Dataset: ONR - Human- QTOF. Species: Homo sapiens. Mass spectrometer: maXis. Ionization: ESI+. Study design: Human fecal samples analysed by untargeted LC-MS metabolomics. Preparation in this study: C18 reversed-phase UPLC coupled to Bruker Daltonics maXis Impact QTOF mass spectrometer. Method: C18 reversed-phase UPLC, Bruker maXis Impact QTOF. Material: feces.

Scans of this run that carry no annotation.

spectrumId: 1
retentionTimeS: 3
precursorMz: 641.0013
mass_to_charge: [602.023, 603.022]
abundance: [100, 20]

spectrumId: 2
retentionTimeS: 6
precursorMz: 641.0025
mass_to_charge: [602.024, 603.018, 328.503]
abundance: [100, 19, 12]

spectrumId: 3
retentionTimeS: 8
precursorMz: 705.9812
mass_to_charge: [644.009, 705.978, 602.024, 645.013, 84.961, 603.035, 582.012, 685.975, 622.010]
abundance: [100, 26, 17, 9, 6, 6, 5, 5, 4]

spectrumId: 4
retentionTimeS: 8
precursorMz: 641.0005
mass_to_charge: [602.020, 518.011]
abundance: [100, 22]

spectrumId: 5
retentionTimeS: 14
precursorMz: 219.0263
mass_to_charge: [98.976, 110.975, 148.062, 158.996, 201.005, 170.998, 128.987, 177.006, 116.986, 119.018, 73.030, 85.030, 182.995, 152.985, 146.995, 189.006, 118.920, 207.016, 124.991, 143.001, 97.028, 160.063, 109.028, 127.039, 202.112, 140.989, 128.023, 110.009]
abundance: [100, 56, 39, 32, 21, 21, 21, 18, 17, 17, 15, 13, 13, 12, 12, 11, 11, 11, 10, 10, 10, 9, 9, 7, 7, 7, 6, 6]

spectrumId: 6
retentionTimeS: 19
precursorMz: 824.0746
mass_to_charge: [203.052, 644.011, 204.054, 365.107, 644.994, 135.000]
abundance: [100, 46, 14, 6, 4, 4]

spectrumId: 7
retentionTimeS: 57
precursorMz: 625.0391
mass_to_charge: [622.029, 623.032, 540.006, 477.989, 558.016]
abundance: [100, 19, 12, 4, 4]

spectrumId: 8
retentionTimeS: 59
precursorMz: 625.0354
mass_to_charge: [622.029, 623.032, 540.006, 477.989, 558.017]
abundance: [100, 18, 11, 4, 4]

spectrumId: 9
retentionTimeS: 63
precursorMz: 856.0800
mass_to_charge: [235.058, 644.014, 236.064, 645.014]
abundance: [100, 27, 12, 5]

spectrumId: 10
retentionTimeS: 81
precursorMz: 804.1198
mass_to_charge: [183.099, 181.083, 184.101, 644.012, 182.085]
abundance: [100, 37, 14, 10, 7]

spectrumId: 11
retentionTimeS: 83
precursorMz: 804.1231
mass_to_charge: [183.099, 181.083, 644.010, 184.103, 622.028]
abundance: [100, 88, 28, 14, 4]

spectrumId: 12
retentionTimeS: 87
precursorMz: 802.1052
mass_to_charge: [181.083, 183.098, 644.009, 182.088, 184.105, 179.072, 645.015]
abundance: [100, 91, 13, 9, 6, 6, 4]

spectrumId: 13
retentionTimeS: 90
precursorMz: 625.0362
mass_to_charge: [622.029, 623.032, 540.006, 477.989, 558.018]
abundance: [100, 18, 11, 4, 4]

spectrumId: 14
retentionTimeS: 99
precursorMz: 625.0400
mass_to_charge: [622.029, 623.032, 540.007, 477.990, 558.017]
abundance: [100, 18, 11, 4, 4]

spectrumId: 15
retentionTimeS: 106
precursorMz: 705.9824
mass_to_charge: [644.011, 705.977, 602.018, 645.017, 84.960, 582.011, 622.028, 288.916]
abundance: [100, 47, 29, 12, 11, 7, 6, 5]

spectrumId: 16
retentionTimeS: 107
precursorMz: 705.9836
mass_to_charge: [644.010, 705.981, 602.026, 645.008, 622.036, 582.023, 685.972, 519.998]
abundance: [100, 35, 24, 15, 10, 7, 5, 4]

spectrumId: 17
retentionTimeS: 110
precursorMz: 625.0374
mass_to_charge: [622.029, 623.032, 540.006, 477.990, 558.017]
abundance: [100, 18, 12, 4, 4]

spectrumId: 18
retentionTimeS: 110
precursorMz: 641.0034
mass_to_charge: [602.023, 622.026]
abundance: [100, 13]

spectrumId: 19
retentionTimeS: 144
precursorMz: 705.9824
mass_to_charge: [644.010, 705.983, 602.028, 645.015, 622.034, 582.016, 685.976, 643.933]
abundance: [100, 35, 21, 15, 5, 4, 4, 4]

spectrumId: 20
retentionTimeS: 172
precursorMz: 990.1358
mass_to_charge: [369.116, 644.009, 370.119, 645.019, 371.116]
abundance: [100, 18, 17, 3, 3]

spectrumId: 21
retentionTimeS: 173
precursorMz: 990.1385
mass_to_charge: [369.116, 644.013, 370.120]
abundance: [100, 20, 17]

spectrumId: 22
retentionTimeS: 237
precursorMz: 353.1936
mass_to_charge: [353.193, 351.181, 351.210, 181.050, 124.087, 247.933, 335.187, 105.070, 333.175, 203.076, 179.106, 309.176]
abundance: [100, 52, 36, 20, 7, 6, 6, 5, 5, 5, 4, 4]

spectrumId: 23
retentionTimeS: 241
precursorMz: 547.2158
mass_to_charge: [285.131, 547.217, 267.157, 233.118, 286.132, 301.094, 263.081, 268.166, 319.103, 401.162, 183.066, 227.061]
abundance: [100, 23, 21, 11, 9, 8, 5, 4, 4, 4, 3, 3]

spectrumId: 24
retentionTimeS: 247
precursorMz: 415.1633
mass_to_charge: [245.070, 227.059, 263.080, 209.048, 246.074, 228.062, 415.164, 264.085, 210.052, 189.043, 171.033]
abundance: [100, 79, 64, 23, 11, 9, 9, 8, 3, 3, 3]

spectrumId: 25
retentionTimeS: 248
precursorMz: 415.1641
mass_to_charge: [245.070, 227.059, 263.081, 209.049, 246.073, 415.163, 228.062, 171.033, 264.084, 281.094, 247.072]
abundance: [100, 79, 64, 25, 10, 9, 7, 7, 6, 5, 3]

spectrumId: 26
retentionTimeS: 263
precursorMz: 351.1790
mass_to_charge: [351.177, 333.202, 178.086, 349.194, 349.165, 162.089, 333.166, 293.173, 124.088, 163.097, 237.109, 335.182, 120.080, 186.033, 207.135, 106.068, 226.052, 334.214, 251.125, 227.133]
abundance: [100, 18, 18, 16, 10, 9, 8, 6, 5, 5, 5, 5, 4, 4, 4, 4, 4, 4, 4, 3]

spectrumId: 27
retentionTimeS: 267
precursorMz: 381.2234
mass_to_charge: [381.225, 379.210, 379.172, 123.081, 321.167, 361.202, 180.080, 129.069, 318.215]
abundance: [100, 31, 16, 7, 7, 6, 5, 5, 5]

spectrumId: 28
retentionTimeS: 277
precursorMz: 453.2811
mass_to_charge: [453.282, 451.264, 434.257, 193.134, 450.249, 193.087, 433.225, 285.179, 450.209, 101.060, 319.158, 140.066, 435.268, 151.074, 335.187, 161.057, 277.140]
abundance: [100, 81, 7, 7, 6, 4, 4, 4, 4, 3, 3, 3, 3, 3, 3, 3, 3]

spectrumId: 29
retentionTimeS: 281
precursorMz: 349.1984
mass_to_charge: [349.198, 153.090, 347.179, 191.075, 247.939, 149.058, 195.095, 159.117, 163.112, 277.091, 233.097, 133.101, 125.063, 279.985, 257.133, 252.128, 307.181]
abundance: [100, 10, 9, 5, 5, 5, 5, 5, 5, 5, 5, 5, 5, 4, 4, 4, 4]

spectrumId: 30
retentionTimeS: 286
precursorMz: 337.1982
mass_to_charge: [337.199, 335.184, 335.218, 335.150, 107.050, 207.049, 277.183]
abundance: [100, 11, 3, 2, 2, 2, 1]

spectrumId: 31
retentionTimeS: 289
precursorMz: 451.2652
mass_to_charge: [451.267, 449.252, 335.186, 335.146, 171.102, 227.129, 291.156, 245.136, 333.170, 433.229, 431.236, 251.130, 393.224, 125.096, 169.085, 141.089, 391.216, 435.245, 189.109, 97.103, 225.110, 336.184, 327.124, 261.127, 287.147, 95.051, 127.076, 430.323]
abundance: [100, 51, 11, 8, 8, 7, 7, 6, 6, 6, 6, 6, 5, 4, 4, 4, 4, 4, 4, 4, 4, 3, 3, 3, 3, 3, 3, 3]

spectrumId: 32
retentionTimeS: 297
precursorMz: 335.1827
mass_to_charge: [335.183, 167.070, 333.166, 121.066, 277.181, 333.210, 107.086, 291.111, 137.064, 332.215, 197.048, 235.099]
abundance: [100, 9, 8, 7, 5, 5, 5, 5, 4, 4, 4, 4]

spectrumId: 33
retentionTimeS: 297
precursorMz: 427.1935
mass_to_charge: [427.196, 425.252, 425.215, 209.076, 351.213, 424.239, 125.097, 213.043, 211.091, 231.054, 269.072, 195.036, 255.097, 253.104, 265.145, 189.126, 203.146]
abundance: [100, 15, 12, 9, 8, 6, 6, 5, 4, 4, 4, 4, 4, 4, 4, 3, 3]

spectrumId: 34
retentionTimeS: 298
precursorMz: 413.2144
mass_to_charge: [413.216, 197.075, 267.120, 410.261, 411.280, 217.142, 411.232, 109.066, 410.213, 137.097, 181.122, 231.119, 153.091, 161.097, 109.108, 165.099, 239.126, 203.127]
abundance: [100, 11, 10, 9, 8, 8, 7, 7, 7, 6, 6, 6, 6, 6, 5, 5, 5, 5]

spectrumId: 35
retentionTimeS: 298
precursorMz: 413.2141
mass_to_charge: [413.214, 211.095, 410.257, 197.081, 411.235, 149.096, 141.092, 135.078, 225.111, 123.081, 167.068, 411.198]
abundance: [100, 12, 10, 10, 9, 9, 8, 8, 6, 5, 5, 5]

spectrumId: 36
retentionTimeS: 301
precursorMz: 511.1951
mass_to_charge: [511.193, 509.303, 496.170, 147.080, 333.106, 123.083, 508.296, 185.039, 407.135, 140.068, 451.262, 493.266, 367.149, 209.114, 167.108, 369.189, 467.126]
abundance: [100, 20, 6, 6, 5, 5, 5, 5, 4, 4, 4, 4, 4, 4, 4, 4, 4]

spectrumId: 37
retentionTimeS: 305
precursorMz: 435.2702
mass_to_charge: [435.269, 433.255, 433.217, 417.259, 321.170, 419.265, 319.153, 377.193, 335.184, 111.080, 242.106]
abundance: [100, 23, 11, 5, 4, 3, 3, 3, 3, 2, 2]

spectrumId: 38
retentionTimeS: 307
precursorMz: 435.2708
mass_to_charge: [435.271, 433.220, 433.256, 335.178, 319.149, 417.260, 377.225, 419.276, 336.190, 321.165, 125.099, 134.061, 91.056, 149.096, 331.185, 333.200, 379.211]
abundance: [100, 15, 14, 6, 4, 4, 3, 3, 2, 2, 2, 2, 2, 2, 2, 1, 1]

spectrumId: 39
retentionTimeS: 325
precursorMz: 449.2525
mass_to_charge: [449.251, 227.128, 447.237, 245.137, 125.097, 333.167, 433.252, 415.241, 171.101, 263.079, 391.208, 193.118, 228.139, 309.165, 195.100, 97.103, 227.060, 245.068, 347.184, 393.225, 129.057, 301.096, 246.141, 149.057, 203.105, 141.090, 403.098, 153.088]
abundance: [100, 57, 41, 29, 27, 17, 15, 14, 13, 12, 11, 10, 10, 9, 9, 9, 9, 8, 8, 8, 7, 7, 6, 6, 6, 6, 6, 6]

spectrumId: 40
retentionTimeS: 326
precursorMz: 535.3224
mass_to_charge: [535.323, 533.312, 499.189, 533.267, 309.166, 517.311, 533.163, 255.060, 515.162, 495.155, 291.159, 417.224, 477.295, 379.206, 251.122, 249.147, 419.241, 140.067, 403.208, 307.112, 513.157, 457.138, 515.297, 420.238, 377.195, 391.205, 516.160]
abundance: [100, 53, 41, 32, 11, 11, 11, 11, 10, 10, 9, 9, 8, 8, 8, 7, 7, 7, 6, 6, 6, 6, 6, 5, 5, 5, 5]

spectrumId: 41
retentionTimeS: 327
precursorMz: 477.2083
mass_to_charge: [477.206, 475.265, 233.075, 289.101, 383.162, 245.138, 307.116, 125.094, 335.185, 234.078, 171.102, 287.109, 249.062, 459.197, 459.272, 215.071, 339.175, 405.141, 417.223, 267.085, 249.086, 246.151, 401.171, 475.189, 305.120, 179.104, 457.255, 337.160]
abundance: [100, 93, 70, 33, 24, 16, 16, 14, 12, 11, 11, 9, 8, 8, 8, 8, 7, 7, 7, 6, 6, 6, 6, 6, 5, 5, 5, 5]

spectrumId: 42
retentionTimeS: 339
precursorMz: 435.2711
mass_to_charge: [435.271, 433.256, 433.216, 139.111, 124.087, 204.042, 186.032, 294.115, 249.147, 246.148, 230.149, 417.264, 247.140, 207.097, 417.200, 125.092, 205.045, 418.271, 201.151, 351.176, 119.087, 163.071, 121.103, 279.093, 108.049, 389.228, 261.109]
abundance: [100, 20, 10, 4, 4, 3, 3, 2, 2, 2, 2, 2, 2, 2, 2, 2, 2, 1, 1, 1, 1, 1, 1, 1, 1, 1, 1]

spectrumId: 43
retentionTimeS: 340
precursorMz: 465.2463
mass_to_charge: [465.247, 463.265, 249.110, 463.226, 163.075, 347.180, 259.164, 407.230, 167.106, 147.041, 227.129, 403.182, 139.075, 319.190]
abundance: [100, 81, 32, 23, 19, 14, 14, 13, 13, 13, 13, 12, 12, 12]

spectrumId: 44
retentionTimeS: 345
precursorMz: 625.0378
mass_to_charge: [622.029, 623.032, 540.007, 477.990, 558.017]
abundance: [100, 17, 11, 5, 4]

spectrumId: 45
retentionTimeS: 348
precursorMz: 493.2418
mass_to_charge: [493.242, 249.111, 491.298, 305.135, 250.113, 140.069, 301.097, 490.279, 249.146, 299.156, 163.112, 109.067, 151.074, 209.117, 171.104, 125.097, 475.263]
abundance: [100, 41, 40, 28, 14, 8, 8, 8, 7, 7, 6, 6, 6, 6, 6, 6, 5]

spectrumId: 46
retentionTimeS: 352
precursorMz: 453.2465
mass_to_charge: [453.245, 451.268, 450.263, 335.182, 145.099, 135.116, 227.130, 125.095, 209.119, 239.091, 351.210, 119.086]
abundance: [100, 37, 6, 6, 6, 5, 5, 4, 3, 3, 3, 3]

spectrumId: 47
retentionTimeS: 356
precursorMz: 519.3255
mass_to_charge: [519.329, 517.315, 517.281, 333.198, 404.212, 361.195, 462.247, 403.211, 135.118, 517.183, 207.137, 333.165, 378.196]
abundance: [100, 36, 34, 7, 6, 5, 5, 5, 5, 5, 4, 4, 4]

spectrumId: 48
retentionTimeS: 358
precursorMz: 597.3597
mass_to_charge: [597.359, 595.344, 595.302, 409.260, 353.224, 392.890, 171.100, 594.355, 379.204, 409.217, 594.316]
abundance: [100, 37, 17, 17, 12, 9, 7, 6, 6, 6, 5]

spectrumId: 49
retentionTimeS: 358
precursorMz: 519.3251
mass_to_charge: [519.327, 517.274, 517.309, 501.324, 251.133, 516.305, 501.274, 403.210, 227.124, 417.262, 140.070]
abundance: [100, 42, 35, 8, 7, 6, 6, 5, 5, 5, 5]

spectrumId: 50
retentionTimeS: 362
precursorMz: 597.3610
mass_to_charge: [597.360, 595.342, 409.184, 594.333, 125.096, 579.358, 183.063, 211.098, 410.183, 437.215, 353.230, 228.131, 227.131, 213.109, 285.128, 262.924, 177.092]
abundance: [100, 23, 11, 7, 6, 6, 5, 5, 4, 3, 3, 3, 3, 3, 3, 3, 3]

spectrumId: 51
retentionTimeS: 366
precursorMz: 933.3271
mass_to_charge: [933.330, 177.056, 739.284, 931.297, 740.264, 563.223, 736.252]
abundance: [100, 4, 4, 3, 2, 2, 2]
